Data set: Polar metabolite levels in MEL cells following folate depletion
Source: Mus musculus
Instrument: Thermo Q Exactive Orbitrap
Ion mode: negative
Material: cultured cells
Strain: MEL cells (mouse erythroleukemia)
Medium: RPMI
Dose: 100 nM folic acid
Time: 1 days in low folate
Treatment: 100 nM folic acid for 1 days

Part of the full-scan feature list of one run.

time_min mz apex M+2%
7.78 197.959 2.9e4 -
7.82 305.033 9.4e4 -
7.82 149.046 6.8e4 -
7.82 215.013 6.7e4 -
7.82 188.940 6.0e4 -
7.82 134.047 4.9e4 -
7.82 129.026 4.4e4 -
7.82 166.044 4.1e4 -
7.82 132.868 4.0e4 -
7.82 127.015 3.8e4 -
7.82 227.093 3.6e4 -
7.82 160.062 3.6e4 -
7.82 279.234 3.2e4 -
7.82 281.151 2.8e4 -
7.82 277.182 2.7e4 -
7.82 113.996 2.7e4 -
7.85 384.052 4.4e5 -
7.85 321.047 3.2e5 -
7.85 137.941 2.4e5 -
7.85 313.005 1.4e5 -
7.85 125.900 1.4e5 -
7.85 336.328 1.2e5 -
7.85 105.936 9.9e4 -
7.85 116.929 8.4e4 -
7.85 419.069 5.1e4 -
7.85 257.968 5.0e4 -
7.85 107.934 4.7e4 -
7.85 86.000 4.4e4 -
7.85 168.955 4.2e4 -
7.85 235.122 4.1e4 -
7.85 185.082 4.0e4 -
7.85 156.067 4.0e4 -
7.85 189.077 4.0e4 -
7.85 127.898 4.0e4 -
7.85 140.072 3.9e4 -
7.85 389.054 3.7e4 -
7.85 163.062 3.6e4 -
7.85 147.067 3.4e4 -
7.85 485.205 3.1e4 -
7.85 293.035 3.0e4 -
7.85 169.087 3.0e4 -
7.89 170.997 1.0e5 -
7.89 222.045 9.8e4 -
7.89 129.015 8.0e4 -
7.89 245.044 7.3e4 -
7.89 412.111 5.5e4 -
7.89 354.961 2.6e4 -
7.89 213.016 2.6e4 -
7.93 255.033 2.7e5 -
7.93 96.978 2.5e5 -
7.93 344.037 1.4e5 -
7.93 94.993 1.2e5 -
7.93 414.541 1.1e5 -
7.93 134.047 6.6e4 -
7.93 830.101 6.3e4 -
7.93 226.182 3.9e4 -
7.93 159.067 3.7e4 -
7.93 269.213 3.7e4 -
7.93 137.025 3.4e4 -
7.93 213.078 2.9e4 -
7.93 234.984 2.7e4 -
7.93 89.794 2.4e4 -
7.97 144.976 2.6e5 -
7.97 425.059 1.9e5 -
7.97 259.005 1.4e5 -
7.97 248.701 1.2e5 -
7.97 381.544 1.0e5 -
7.97 191.011 9.0e4 -
7.97 255.366 6.1e4 -
7.97 189.041 4.8e4 -
7.97 267.234 4.4e4 -
7.97 168.051 4.4e4 -
7.97 408.048 4.4e4 -
7.97 423.042 4.1e4 -
7.97 503.197 3.6e4 -
7.97 400.075 3.2e4 -
7.97 517.212 3.1e4 -
7.97 215.057 2.7e4 -
7.97 204.914 2.5e4 -
8.01 172.971 8.3e4 -
8.01 144.007 8.1e4 -
8.01 399.101 7.6e4 -
8.01 145.051 7.0e4 -
8.01 100.041 6.6e4 -
8.01 194.906 5.0e4 -
8.01 140.978 4.3e4 -
8.01 219.034 4.0e4 -
8.01 125.036 3.1e4 -
8.01 154.960 3.0e4 -
8.01 303.037 2.5e4 -
8.05 162.041 1.0e5 -
8.05 364.120 8.4e4 -
8.05 127.040 8.2e4 -
8.05 207.035 6.7e4 -
8.05 134.047 6.2e4 -
8.05 167.058 5.3e4 -
8.05 151.997 5.2e4 -
8.05 86.033 4.7e4 -
8.05 322.051 4.3e4 -
8.05 250.948 4.1e4 -
8.05 197.958 4.0e4 -
8.05 158.083 3.4e4 -
8.05 131.026 2.7e4 -
8.05 381.051 2.2e4 -
8.09 172.958 4.3e5 -
8.09 383.116 1.4e5 -
8.09 74.994 9.1e4 -
8.09 367.053 6.7e4 -
8.09 360.073 6.1e4 -
8.09 87.020 6.0e4 -
8.09 151.002 5.4e4 -
8.09 173.958 4.9e4 -
8.09 142.015 4.4e4 -
8.09 157.051 3.6e4 -
8.09 206.047 2.4e4 -
8.09 242.962 2.4e4 -
8.12 382.064 1.2e5 -
8.12 212.018 1.1e5 -
8.12 112.936 6.5e4 -
8.12 258.922 5.8e4 -
8.12 179.057 5.4e4 -
8.12 187.062 4.3e4 -
8.12 228.205 4.1e4 -
8.12 162.013 4.0e4 -
8.12 196.075 4.0e4 -
8.12 109.041 3.9e4 -
8.12 114.952 3.9e4 -
8.12 282.253 3.0e4 -
8.12 293.035 2.8e4 -
8.12 95.005 2.4e4 -
8.16 385.053 1.1e5 -
8.16 235.122 3.7e4 -
8.16 419.069 3.4e4 -
8.16 219.015 3.4e4 -
8.16 170.010 3.1e4 -
8.20 218.031 4.6e5 -
8.20 171.078 1.1e5 -
8.20 113.025 6.3e4 -
8.20 134.047 5.7e4 -
8.20 163.062 4.1e4 -
8.20 176.029 3.7e4 -
8.20 93.035 3.4e4 -
8.20 242.177 2.8e4 -
8.20 457.176 2.8e4 -
8.20 138.988 2.8e4 -
8.24 90.972 3.9e5 -
8.24 173.082 8.5e4 -
8.24 191.029 8.3e4 -
8.24 149.034 7.5e4 -
8.24 398.059 7.4e4 -
8.24 115.040 7.1e4 -
8.24 170.053 7.0e4 -
8.24 143.035 6.6e4 -
8.24 245.115 5.4e4 -
8.24 166.023 5.4e4 -
8.24 405.030 5.0e4 -
8.24 166.958 4.7e4 -
8.24 147.036 4.3e4 -
8.24 102.028 3.9e4 -
8.24 211.035 3.4e4 -
8.24 252.995 3.4e4 -
8.24 386.036 3.0e4 -
8.24 118.958 2.9e4 -
8.24 191.091 2.6e4 -
8.28 111.020 4.1e5 -
8.28 103.999 2.8e5 -
8.28 164.039 1.9e5 -
8.28 130.999 8.5e4 -
8.28 154.948 7.9e4 -
8.28 243.063 7.7e4 -
8.28 164.981 6.7e4 -
8.28 216.063 5.8e4 -
8.28 94.984 5.3e4 -
8.28 124.988 5.2e4 -
8.28 140.966 4.8e4 -
8.28 192.973 4.4e4 -
8.28 112.004 4.2e4 -
8.28 86.025 3.5e4 -
8.28 211.098 3.4e4 -
8.28 118.999 3.3e4 -
8.32 165.020 5.0e5 -
8.32 135.945 4.9e5 -
8.32 304.116 3.9e5 -
8.32 133.015 2.9e5 -
8.32 286.105 1.7e5 -
8.32 170.994 1.2e5 -
8.32 337.042 1.1e5 -
8.32 188.546 8.9e4 -
8.32 191.012 8.6e4 -
8.32 114.936 8.5e4 -
8.32 129.015 8.4e4 -
8.32 80.965 7.2e4 -
8.32 129.092 6.7e4 -
8.32 387.019 6.5e4 -
8.32 100.988 4.2e4 -
8.32 137.105 3.4e4 -
8.32 220.179 3.3e4 -
8.32 174.041 3.3e4 -
8.36 76.970 3.9e5 -
8.36 378.099 2.3e5 -
8.36 202.073 1.4e5 -
8.36 325.042 1.1e5 -
8.36 156.944 9.9e4 -
8.36 204.016 6.6e4 -
8.36 369.009 5.8e4 -
8.36 86.033 4.0e4 -
8.36 314.031 3.6e4 -
8.36 187.062 3.5e4 -
8.39 95.980 4.3e5 -
8.39 305.046 3.5e5 -
8.39 172.002 2.5e5 -
8.39 243.028 2.3e5 -
8.39 195.051 1.5e5 -
8.39 204.999 1.4e5 -
8.39 342.078 1.4e5 -
8.39 128.983 1.3e5 -
8.39 257.042 1.3e5 -
8.39 408.061 1.2e5 -
8.39 134.047 7.7e4 -
8.39 331.556 7.0e4 -
8.39 125.900 6.7e4 -
8.39 399.043 6.7e4 -
8.39 258.026 6.0e4 -
8.39 373.024 5.6e4 -
8.39 131.072 5.4e4 -
8.39 340.204 3.7e4 -
8.39 204.914 2.3e4 -
8.43 437.072 4.7e5 -
8.43 267.026 4.6e5 -
8.43 98.967 4.4e5 -
8.43 572.083 4.2e5 -
8.43 403.030 3.0e5 -
8.43 435.056 2.8e5 -
8.43 664.121 2.1e5 -
8.43 363.039 2.1e5 -
8.43 116.983 1.9e5 -
8.43 491.095 1.8e5 -
8.43 181.072 1.6e5 -
8.43 379.017 1.6e5 -
8.43 349.018 1.1e5 -
8.43 406.045 1.0e5 -
8.43 370.091 9.9e4 -
8.43 401.014 9.8e4 -
8.43 513.077 7.1e4 -
8.43 388.101 5.8e4 -
8.43 160.026 5.8e4 -
8.43 94.978 5.6e4 -
8.43 250.987 5.3e4 -
8.43 179.057 4.8e4 -
8.43 132.031 4.5e4 -
8.43 123.057 4.0e4 -
8.47 357.069 5.2e5 -
8.47 308.068 5.1e5 -
8.47 96.978 2.8e5 -
8.47 157.012 2.7e5 -
8.47 339.075 2.2e5 -
8.47 337.059 2.1e5 -
8.47 306.052 1.5e5 -
8.47 403.064 7.4e4 -
8.47 316.982 6.7e4 -
8.47 381.050 6.3e4 -
8.47 351.074 5.6e4 -
8.51 355.053 5.0e5 -
8.51 200.021 4.2e5 -
8.51 252.055 3.1e5 -
8.51 352.071 2.8e5 -
8.51 192.989 2.5e5 -
8.51 350.055 2.4e5 -
8.51 352.059 2.0e5 -
8.51 128.983 1.6e5 -
8.51 80.917 7.9e4 -
8.55 195.811 5.1e5 -
8.55 166.976 4.7e5 -
8.55 309.047 3.7e5 -
8.55 199.806 3.3e5 -
8.55 334.059 2.4e5 -
8.55 136.863 2.0e5 -
8.55 74.962 1.9e5 -
8.55 108.938 1.6e5 -
8.55 136.892 1.6e5 -
8.55 76.959 1.0e5 -
8.55 380.048 9.7e4 -
8.55 326.074 8.5e4 -
8.55 190.008 8.3e4 -
8.55 135.072 7.8e4 -
8.59 227.087 2.2e5 -
8.59 317.033 1.9e5 -
8.59 348.088 1.6e5 -
8.59 118.952 9.7e4 -
8.59 167.837 9.6e4 -
8.59 172.026 7.4e4 -
8.62 168.837 5.0e5 -
8.62 239.004 4.4e5 -
8.62 228.982 3.2e5 -
8.62 229.003 2.8e5 -
8.62 228.984 1.9e5 -
8.62 210.034 1.8e5 -
8.62 244.005 1.4e5 -
8.62 323.080 1.4e5 -
8.62 112.923 1.3e5 -
8.62 127.015 1.2e5 -
8.62 113.992 1.2e5 -
8.62 238.008 1.2e5 -
8.66 330.920 4.5e5 46
8.66 172.830 4.1e5 -
8.66 247.005 3.8e5 -
8.66 252.942 3.2e5 -
8.66 108.902 3.1e5 -
8.66 313.005 3.0e5 -
8.66 112.012 2.8e5 -
8.66 152.884 2.2e5 -
8.66 409.044 2.2e5 -
8.66 312.909 2.1e5 -
8.66 245.126 2.0e5 -
8.66 254.939 1.9e5 -
8.66 226.882 1.7e5 -
8.66 150.887 1.5e5 -
8.66 99.970 1.4e5 -
8.66 152.036 1.0e5 -
8.66 174.017 8.3e4 -
8.66 96.944 7.3e4 -
8.70 132.887 4.2e5 -
8.70 246.058 3.8e5 -
8.70 198.955 3.2e5 -
8.70 372.972 2.2e5 -
8.70 358.127 1.8e5 -
8.70 318.011 1.8e5 -
8.70 148.864 1.7e5 -
8.70 128.901 1.4e5 -
8.70 361.009 1.4e5 -
8.70 274.178 1.3e5 -
8.74 146.867 4.4e5 -
8.74 286.913 4.3e5 -
8.74 283.031 4.1e5 -
8.74 182.988 4.0e5 -
8.74 290.089 3.7e5 -
8.74 96.922 2.9e5 -
8.74 321.005 2.6e5 -
8.74 96.973 2.1e5 -
8.74 174.829 2.0e5 -
8.74 288.910 1.9e5 -
8.74 126.904 1.8e5 -
8.74 134.046 1.6e5 -
8.74 154.993 1.3e5 -
8.78 145.008 3.8e5 -
8.78 152.996 3.7e5 -
8.78 145.019 3.6e5 -
8.78 97.973 3.6e5 -
8.78 196.986 2.7e5 -
8.78 110.899 2.4e5 -
8.78 166.015 1.8e5 -
8.78 145.062 1.6e5 -
8.78 154.999 1.5e5 -
8.78 248.055 1.3e5 -
8.78 198.983 1.1e5 -
8.78 96.996 8.5e4 -
8.78 145.073 6.1e4 -
8.81 216.994 3.5e5 -
8.81 168.013 2.7e5 -
8.81 209.935 2.6e5 -
8.81 162.843 2.2e5 -
8.81 164.840 1.9e5 -
8.81 225.995 1.7e5 -
8.81 120.013 1.7e5 -
8.81 152.989 1.3e5 -
8.81 146.046 1.1e5 -
8.85 242.008 5.2e5 -
8.85 130.958 4.4e5 -
8.85 103.004 4.2e5 -
8.85 74.940 3.6e5 -
8.85 164.012 2.9e5 -
8.85 253.057 2.9e5 -
8.85 142.051 2.4e5 -
8.85 188.021 2.4e5 -
8.85 183.007 1.8e5 -
8.85 132.031 1.4e5 -
8.85 110.926 1.3e5 -
8.85 154.028 1.3e5 -
8.85 138.020 1.1e5 -
8.89 223.997 5.4e5 -
8.89 124.988 4.2e5 -
8.89 116.036 3.5e5 -
8.89 127.999 3.0e5 -
8.89 208.002 2.4e5 -
8.89 347.076 2.4e5 -
8.89 201.052 2.2e5 -
8.89 172.026 2.2e5 -
8.89 212.003 2.1e5 -
8.89 162.070 2.1e5 -
8.89 329.154 1.6e5 -
8.89 130.999 1.6e5 -
8.89 114.020 1.0e5 -
8.89 213.017 9.9e4 -
8.89 137.036 8.4e4 -
8.93 664.121 5.3e5 -
8.93 352.029 3.4e5 -
8.93 75.009 3.1e5 -
8.93 160.842 2.9e5 -
8.93 162.840 2.7e5 -
8.93 82.954 2.5e5 -
